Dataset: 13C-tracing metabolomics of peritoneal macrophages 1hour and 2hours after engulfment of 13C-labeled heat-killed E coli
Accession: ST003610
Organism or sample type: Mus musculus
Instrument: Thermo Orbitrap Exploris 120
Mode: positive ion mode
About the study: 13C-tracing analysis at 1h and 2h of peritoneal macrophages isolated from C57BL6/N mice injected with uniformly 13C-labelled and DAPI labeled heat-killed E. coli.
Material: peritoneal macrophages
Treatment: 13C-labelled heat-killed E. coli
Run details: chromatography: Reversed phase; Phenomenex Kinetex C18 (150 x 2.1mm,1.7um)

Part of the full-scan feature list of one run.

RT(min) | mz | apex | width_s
3.75 | 117.960 | 1.2e6 | 6
3.75 | 331.675 | 1.0e6 | 2
3.75 | 184.485 | 8.7e5 | 2
3.75 | 289.889 | 8.4e5 | 2
3.75 | 68.994 | 8.4e5 | 1
3.75 | 330.916 | 7.8e5 | 2
3.75 | 352.291 | 6.8e5 | 5
3.75 | 104.031 | 6.2e5 | 2
3.75 | 120.526 | 5.8e5 | 3
3.75 | 140.962 | 5.6e5 | 2
3.75 | 123.049 | 5.5e5 | 2
3.75 | 82.022 | 4.8e5 | 3
3.75 | 139.018 | 4.6e5 | 1
3.75 | 312.160 | 4.2e5 | 2
3.75 | 92.005 | 4.0e5 | 2
3.75 | 391.778 | 3.9e5 | 2
3.75 | 114.518 | 3.5e5 | 3
3.75 | 79.018 | 3.4e5 | 3
3.75 | 208.015 | 3.4e5 | 3
3.75 | 425.749 | 3.3e5 | 3
3.75 | 435.306 | 3.2e5 | 3
3.75 | 332.673 | 3.2e5 | 2
3.75 | 399.265 | 3.1e5 | 2
3.75 | 312.943 | 2.9e5 | 2
3.75 | 282.652 | 2.9e5 | 1
3.75 | 160.984 | 2.9e5 | 4
3.75 | 261.465 | 2.8e5 | 4
3.75 | 813.685 | 2.8e5 | 5
3.75 | 788.617 | 2.7e5 | 4
3.75 | 290.157 | 2.4e5 | 2
3.75 | 840.575 | 1.8e5 | 5
3.75 | 135.970 | 1.7e5 | 4
3.75 | 423.237 | 1.5e5 | 3
3.75 | 178.991 | 1.0e6 | 5
3.75 | 311.162 | 8.6e5 | 2
3.75 | 143.997 | 6.8e5 | 2
3.75 | 153.993 | 6.4e5 | 2
3.75 | 407.756 | 6.3e5 | 4
3.75 | 271.916 | 6.1e5 | 2
3.75 | 70.013 | 5.0e5 | 3
3.75 | 121.023 | 4.5e5 | 4
3.75 | 432.764 | 4.3e5 | 2
3.75 | 320.167 | 4.3e5 | 2
3.75 | 93.503 | 3.4e5 | 3
3.75 | 154.486 | 3.4e5 | 2
3.75 | 291.885 | 3.2e5 | 3
3.75 | 206.020 | 3.2e5 | 2
3.75 | 421.779 | 3.1e5 | 2
3.75 | 332.911 | 3.1e5 | 2
3.75 | 420.764 | 3.0e5 | 4
3.75 | 307.900 | 3.0e5 | 3
3.75 | 176.492 | 2.9e5 | 1
3.75 | 70.991 | 2.8e5 | 2
3.75 | 450.727 | 2.7e5 | 2
3.75 | 331.177 | 2.6e5 | 2
3.75 | 320.887 | 2.5e5 | 4
3.75 | 412.777 | 2.5e5 | 2
3.75 | 79.997 | 2.3e5 | 4
3.75 | 92.522 | 2.1e5 | 2
3.75 | 435.237 | 2.1e5 | 4
3.75 | 208.039 | 2.0e5 | 2
3.75 | 423.733 | 1.9e5 | 4
3.75 | 88.004 | 1.7e5 | 4
3.75 | 546.488 | 1.5e5 | 4
3.76 | 403.743 | 1.2e6 | 3
3.76 | 371.264 | 8.8e5 | 2
3.76 | 91.028 | 5.8e5 | 3
3.76 | 131.035 | 5.4e5 | 2
3.76 | 472.246 | 4.9e5 | 2
3.76 | 406.748 | 3.5e5 | 4
3.76 | 281.651 | 3.2e5 | 4
3.76 | 302.176 | 2.9e5 | 3
3.76 | 434.298 | 2.4e5 | 3
3.76 | 175.480 | 2.3e5 | 3
3.76 | 379.251 | 2.1e5 | 3
3.76 | 393.740 | 6.0e5 | 3
3.76 | 131.022 | 5.9e5 | 3
3.76 | 788.544 | 3.5e5 | 6
3.76 | 119.515 | 3.0e5 | 3
3.76 | 94.547 | 2.7e5 | 4
3.76 | 96.515 | 2.6e5 | 6
3.76 | 252.460 | 2.2e5 | 3
3.76 | 424.766 | 2.0e5 | 2
3.77 | 108.023 | 1.1e6 | 5
3.77 | 139.963 | 6.4e5 | 24
3.77 | 415.261 | 5.7e5 | 3
3.77 | 330.675 | 5.3e5 | 3
3.77 | 119.514 | 4.8e5 | 4
3.77 | 175.492 | 4.4e5 | 3
3.77 | 433.735 | 4.3e5 | 4
3.77 | 69.994 | 3.7e5 | 3
3.77 | 129.536 | 3.7e5 | 6
3.77 | 411.740 | 3.3e5 | 2
3.77 | 150.996 | 3.0e5 | 5
3.77 | 131.055 | 2.9e5 | 2
3.77 | 139.041 | 2.7e5 | 6
3.77 | 433.298 | 2.6e5 | 3
3.77 | 129.525 | 2.4e5 | 4
3.77 | 386.732 | 2.3e5 | 4
3.77 | 398.766 | 2.1e5 | 2
3.77 | 177.981 | 2.0e5 | 4
3.77 | 113.021 | 1.8e5 | 2
3.77 | 247.468 | 1.7e5 | 1
3.77 | 341.924 | 1.7e5 | 3
3.77 | 186.988 | 1.7e5 | 2
3.77 | 138.995 | 8.3e5 | 7
3.77 | 183.986 | 7.0e5 | 7
3.77 | 90.005 | 6.5e5 | 3
3.77 | 105.016 | 5.2e5 | 6
3.77 | 125.964 | 4.3e5 | 4
3.77 | 137.038 | 4.1e5 | 2
3.77 | 142.967 | 3.9e5 | 2
3.77 | 421.735 | 3.4e5 | 3
3.77 | 196.994 | 3.3e5 | 4
3.77 | 193.504 | 3.0e5 | 3
3.77 | 191.001 | 2.9e5 | 3
3.77 | 407.250 | 2.3e5 | 4
3.77 | 161.494 | 2.3e5 | 3
3.77 | 183.982 | 2.2e5 | 5
3.77 | 176.954 | 2.0e5 | 2
3.77 | 193.999 | 1.9e5 | 2
3.77 | 127.972 | 1.9e5 | 6
3.77 | 445.735 | 1.7e5 | 3
3.77 | 214.004 | 1.6e5 | 2
3.78 | 471.246 | 5.3e5 | 4
3.78 | 154.475 | 5.1e5 | 2
3.78 | 224.012 | 4.5e5 | 8
3.78 | 408.258 | 2.8e5 | 2
3.78 | 447.751 | 2.4e5 | 4
3.78 | 421.265 | 2.1e5 | 2
3.78 | 422.743 | 1.8e5 | 3
3.78 | 491.759 | 1.5e5 | 2
3.78 | 237.020 | 1.4e5 | 3
3.78 | 812.544 | 3.7e5 | 6
3.78 | 168.999 | 2.8e5 | 4
3.78 | 203.022 | 2.7e5 | 5
3.78 | 470.238 | 2.3e5 | 2
3.78 | 313.929 | 2.3e5 | 5
3.78 | 139.527 | 1.5e5 | 2
3.79 | 149.988 | 5.9e5 | 3
3.79 | 125.530 | 5.5e5 | 4
3.79 | 142.962 | 3.7e5 | 11
3.79 | 166.991 | 2.8e5 | 3
3.79 | 627.535 | 1.7e5 | 2
3.79 | 131.035 | 4.7e5 | 6
3.79 | 200.000 | 2.8e5 | 21
3.79 | 117.530 | 2.5e5 | 8
3.79 | 434.237 | 2.4e5 | 3
3.79 | 117.025 | 2.4e5 | 6
3.79 | 422.237 | 2.2e5 | 3
3.79 | 197.037 | 2.1e5 | 10
3.79 | 790.560 | 1.8e5 | 5
3.79 | 166.983 | 1.7e5 | 8
3.79 | 179.986 | 1.2e5 | 1
3.79 | 100.076 | 1.2e5 | 2
3.79 | 784.516 | 1.2e5 | 2
3.79 | 109.524 | 6.8e5 | 10
3.79 | 131.930 | 3.5e5 | 8
3.79 | 170.961 | 2.6e5 | 6
3.79 | 306.892 | 2.2e5 | 6
3.79 | 155.975 | 2.1e5 | 9
3.79 | 442.249 | 2.1e5 | 2
3.80 | 174.953 | 9.7e5 | 10
3.80 | 97.969 | 2.9e5 | 7
3.80 | 89.011 | 2.5e5 | 6
3.80 | 346.010 | 8.1e5 | 4
3.80 | 481.982 | 2.9e5 | 4
3.80 | 112.024 | 2.6e5 | 3
3.81 | 182.980 | 2.0e5 | 9
3.81 | 154.986 | 2.0e5 | 4
3.81 | 486.961 | 2.1e5 | 6
3.81 | 155.987 | 2.0e5 | 11
3.82 | 90.007 | 9.3e5 | 24
3.82 | 213.983 | 4.1e5 | 6
3.82 | 114.964 | 4.4e5 | 23
3.82 | 283.910 | 3.7e5 | 5
3.82 | 280.916 | 3.1e5 | 3
3.82 | 199.975 | 2.6e5 | 3
3.82 | 137.987 | 2.4e5 | 6
3.82 | 215.980 | 1.9e5 | 7
3.82 | 906.579 | 1.9e5 | 3
3.82 | 219.019 | 1.4e5 | 3
3.82 | 242.884 | 1.2e5 | 1
3.83 | 155.994 | 1.1e6 | 19
3.83 | 241.884 | 7.7e5 | 4
3.83 | 259.894 | 4.9e5 | 4
3.83 | 196.017 | 4.6e5 | 11
3.83 | 201.976 | 4.0e5 | 2
3.83 | 172.006 | 3.3e5 | 24
3.83 | 203.971 | 2.0e5 | 2
3.83 | 107.518 | 1.7e5 | 11
3.83 | 258.886 | 1.7e5 | 3
3.83 | 114.558 | 1.3e5 | 2
3.83 | 98.015 | 2.2e5 | 6
3.83 | 173.030 | 1.9e5 | 9
3.83 | 761.986 | 1.2e5 | 2
3.83 | 318.887 | 4.3e5 | 20
3.83 | 252.973 | 2.5e5 | 3
3.83 | 105.520 | 2.5e5 | 8
3.83 | 91.009 | 2.3e5 | 5
3.83 | 133.033 | 2.0e5 | 2
3.84 | 119.029 | 3.7e5 | 3
3.84 | 250.973 | 1.4e5 | 2
3.84 | 369.352 | 1.3e5 | 5
3.84 | 168.484 | 3.3e5 | 5
3.85 | 831.114 | 2.5e5 | 1
3.85 | 176.013 | 2.0e5 | 8
3.85 | 150.128 | 1.5e5 | 5
3.85 | 294.000 | 9.2e4 | 2
3.85 | 104.031 | 1.6e5 | 5
3.85 | 74.096 | 1.3e5 | 3
3.86 | 154.994 | 3.8e5 | 6
3.86 | 123.049 | 1.5e5 | 4
3.86 | 158.003 | 9.0e5 | 17
3.86 | 114.967 | 4.4e5 | 15
3.86 | 199.029 | 2.1e5 | 14
3.86 | 181.995 | 2.0e5 | 2
3.86 | 154.994 | 1.7e5 | 3
3.86 | 133.033 | 1.2e5 | 2
3.87 | 107.020 | 2.6e5 | 9
3.87 | 326.920 | 1.9e5 | 4
3.87 | 183.982 | 1.6e5 | 13
3.87 | 224.992 | 1.4e5 | 2
3.87 | 114.558 | 1.4e5 | 3
3.88 | 277.860 | 1.5e5 | 18
3.88 | 195.102 | 9.8e4 | 3
3.88 | 115.964 | 1.2e6 | 8
3.88 | 130.008 | 1.6e5 | 14
3.88 | 175.012 | 1.6e5 | 7
3.88 | 181.014 | 1.1e5 | 2
3.88 | 111.549 | 9.8e4 | 4
3.88 | 185.983 | 8.5e4 | 3
3.88 | 131.033 | 8.2e4 | 2
3.88 | 119.029 | 2.1e5 | 4
3.88 | 101.012 | 1.4e5 | 2
3.88 | 96.011 | 9.7e4 | 7
3.89 | 132.035 | 2.7e5 | 4
3.89 | 191.001 | 1.5e5 | 7
3.89 | 182.990 | 1.4e5 | 2
3.89 | 112.967 | 1.4e5 | 8
3.89 | 120.526 | 1.2e5 | 2
3.89 | 129.525 | 1.2e5 | 1
3.89 | 98.510 | 4.2e5 | 7
3.89 | 181.996 | 2.1e5 | 3
3.89 | 213.946 | 1.1e5 | 9
3.90 | 131.035 | 2.2e5 | 3
3.91 | 113.518 | 1.2e5 | 4
3.91 | 166.984 | 7.5e4 | 2
3.91 | 144.982 | 9.4e5 | 12
3.91 | 187.959 | 1.2e5 | 4
3.91 | 119.516 | 1.1e5 | 8
3.91 | 201.991 | 9.6e4 | 3
3.91 | 221.994 | 8.7e4 | 2
3.92 | 181.996 | 1.7e5 | 3
3.92 | 261.465 | 1.0e5 | 3
3.92 | 247.468 | 7.4e4 | 4
3.92 | 157.994 | 7.2e4 | 4
3.92 | 138.480 | 2.4e5 | 15
3.92 | 249.957 | 9.6e4 | 5
3.92 | 132.004 | 9.3e4 | 5
3.92 | 98.016 | 2.3e5 | 5
3.92 | 154.486 | 1.1e5 | 2
3.92 | 138.980 | 9.0e4 | 2
3.92 | 293.999 | 7.5e4 | 3
3.93 | 131.035 | 2.0e5 | 2
3.93 | 101.012 | 1.5e5 | 2
3.93 | 129.525 | 7.9e4 | 2
3.93 | 131.023 | 6.6e4 | 3
3.93 | 313.929 | 6.1e4 | 2
3.93 | 153.993 | 5.9e4 | 2
3.94 | 215.980 | 8.0e4 | 9
3.94 | 161.494 | 7.2e4 | 2
3.94 | 278.897 | 6.9e4 | 2
3.94 | 156.994 | 6.6e4 | 9
3.94 | 166.954 | 6.5e4 | 2
3.95 | 254.949 | 7.0e4 | 3
3.95 | 312.943 | 6.0e4 | 4
3.95 | 115.968 | 5.9e4 | 3
3.95 | 171.993 | 1.1e6 | 9
3.95 | 72.937 | 1.3e5 | 10
3.95 | 145.035 | 1.3e5 | 18
3.95 | 660.916 | 1.2e5 | 2
3.95 | 157.988 | 9.3e4 | 5
3.95 | 250.973 | 7.3e4 | 11
3.95 | 271.894 | 5.4e4 | 2
3.96 | 294.863 | 2.4e5 | 26
3.96 | 181.996 | 1.6e5 | 4
3.96 | 133.927 | 9.8e4 | 14
3.96 | 193.504 | 9.7e4 | 5
3.96 | 288.891 | 7.6e4 | 8
3.96 | 163.491 | 6.5e4 | 2
3.97 | 182.990 | 1.4e5 | 10
3.97 | 300.921 | 9.7e4 | 8
3.97 | 174.128 | 7.6e4 | 2
3.97 | 771.067 | 6.6e4 | 3
3.97 | 269.211 | 6.0e4 | 2
3.97 | 146.961 | 1.6e5 | 20
3.97 | 221.994 | 9.0e4 | 7
3.97 | 113.518 | 8.3e4 | 7
3.97 | 93.004 | 7.3e4 | 3
3.98 | 131.035 | 2.2e5 | 2
3.98 | 170.469 | 1.0e5 | 4
3.98 | 184.989 | 9.7e4 | 6
3.98 | 173.001 | 9.6e4 | 12
3.98 | 173.959 | 9.1e4 | 3
3.98 | 146.973 | 8.6e4 | 9
3.98 | 143.981 | 7.3e4 | 6
3.98 | 204.967 | 4.1e5 | 24
3.98 | 200.991 | 1.5e5 | 8
3.98 | 320.883 | 1.3e5 | 8
3.98 | 174.977 | 1.1e5 | 3
3.98 | 132.975 | 8.3e4 | 11
3.98 | 145.930 | 5.6e4 | 3
3.98 | 199.013 | 5.6e4 | 2
3.99 | 109.524 | 4.7e5 | 4
3.99 | 143.959 | 1.6e5 | 2
3.99 | 74.060 | 1.3e5 | 2
3.99 | 295.871 | 1.3e5 | 13
3.99 | 201.991 | 1.2e5 | 6
3.99 | 100.932 | 8.0e4 | 8
3.99 | 308.888 | 5.8e4 | 5
3.99 | 328.915 | 1.1e6 | 22
3.99 | 156.966 | 5.0e5 | 18
3.99 | 112.528 | 3.8e5 | 12
3.99 | 111.985 | 2.5e5 | 12
3.99 | 217.998 | 2.4e5 | 20
3.99 | 404.816 | 2.3e5 | 10
3.99 | 154.994 | 1.6e5 | 5
3.99 | 155.003 | 1.6e5 | 8
3.99 | 197.993 | 1.5e5 | 13
3.99 | 258.886 | 1.4e5 | 8
3.99 | 167.982 | 1.3e5 | 5
3.99 | 313.929 | 7.4e4 | 4
4.00 | 182.980 | 1.2e5 | 6
4.00 | 154.986 | 1.1e5 | 2
4.00 | 138.980 | 1.1e5 | 5
4.00 | 109.516 | 9.3e4 | 6
4.00 | 183.021 | 5.7e4 | 10
4.00 | 111.969 | 1.0e6 | 23
4.00 | 227.983 | 4.3e5 | 20
4.00 | 184.961 | 1.9e5 | 15
4.00 | 157.974 | 1.6e5 | 12
4.00 | 131.035 | 1.5e5 | 1
4.00 | 96.961 | 1.4e5 | 5
4.00 | 247.468 | 9.9e4 | 7
4.00 | 173.959 | 8.7e4 | 4
4.00 | 132.978 | 8.0e4 | 9
4.00 | 153.011 | 7.1e4 | 9
4.00 | 193.989 | 7.0e4 | 7
4.00 | 120.526 | 6.3e4 | 3
4.00 | 123.049 | 5.5e4 | 2
4.01 | 246.862 | 9.1e4 | 15
4.01 | 330.916 | 8.2e4 | 6
4.01 | 148.472 | 7.0e4 | 2
4.01 | 181.988 | 7.5e4 | 8
4.01 | 154.978 | 7.1e4 | 3
4.01 | 135.970 | 6.6e4 | 10
4.01 | 128.951 | 8.7e5 | 20
4.01 | 396.903 | 2.4e5 | 11
4.01 | 249.957 | 9.5e4 | 4
4.01 | 449.814 | 7.8e4 | 9
4.02 | 182.990 | 1.4e5 | 11
4.02 | 177.980 | 9.3e4 | 7
4.02 | 264.943 | 9.1e4 | 5
4.02 | 141.962 | 8.3e4 | 2
4.02 | 114.961 | 7.6e4 | 12
4.02 | 278.897 | 7.2e4 | 5
4.02 | 264.873 | 5.8e4 | 3
4.02 | 201.008 | 9.3e5 | 22
4.02 | 99.011 | 6.3e5 | 4
4.02 | 91.505 | 5.2e5 | 8
4.02 | 156.976 | 2.8e5 | 8
4.02 | 101.012 | 1.4e5 | 2
4.02 | 359.819 | 1.4e5 | 6
4.02 | 119.025 | 1.3e5 | 9
4.02 | 316.891 | 7.9e4 | 4
4.03 | 115.964 | 1.0e6 | 5
4.03 | 304.892 | 7.7e5 | 12
4.03 | 131.534 | 7.2e5 | 2
4.03 | 119.536 | 6.1e5 | 11
4.03 | 148.977 | 5.3e5 | 24
4.03 | 276.897 | 5.3e5 | 12
4.03 | 114.967 | 4.1e5 | 2
4.03 | 299.913 | 3.7e5 | 11
4.03 | 242.035 | 2.3e5 | 20
4.03 | 131.035 | 1.8e5 | 4
4.03 | 143.959 | 1.6e5 | 4
4.03 | 247.943 | 1.5e5 | 5
4.03 | 154.986 | 1.1e5 | 3
4.03 | 288.892 | 1.1e5 | 3
4.03 | 386.874 | 1.1e5 | 7
4.03 | 197.001 | 9.2e4 | 8
4.03 | 141.954 | 7.0e4 | 6
4.03 | 279.857 | 6.2e4 | 3
4.03 | 214.004 | 6.0e4 | 7
4.03 | 147.971 | 6.3e5 | 12
4.03 | 200.996 | 5.6e5 | 25
4.03 | 305.899 | 5.2e5 | 11
4.03 | 285.894 | 2.6e5 | 9
4.03 | 98.014 | 2.1e5 | 3
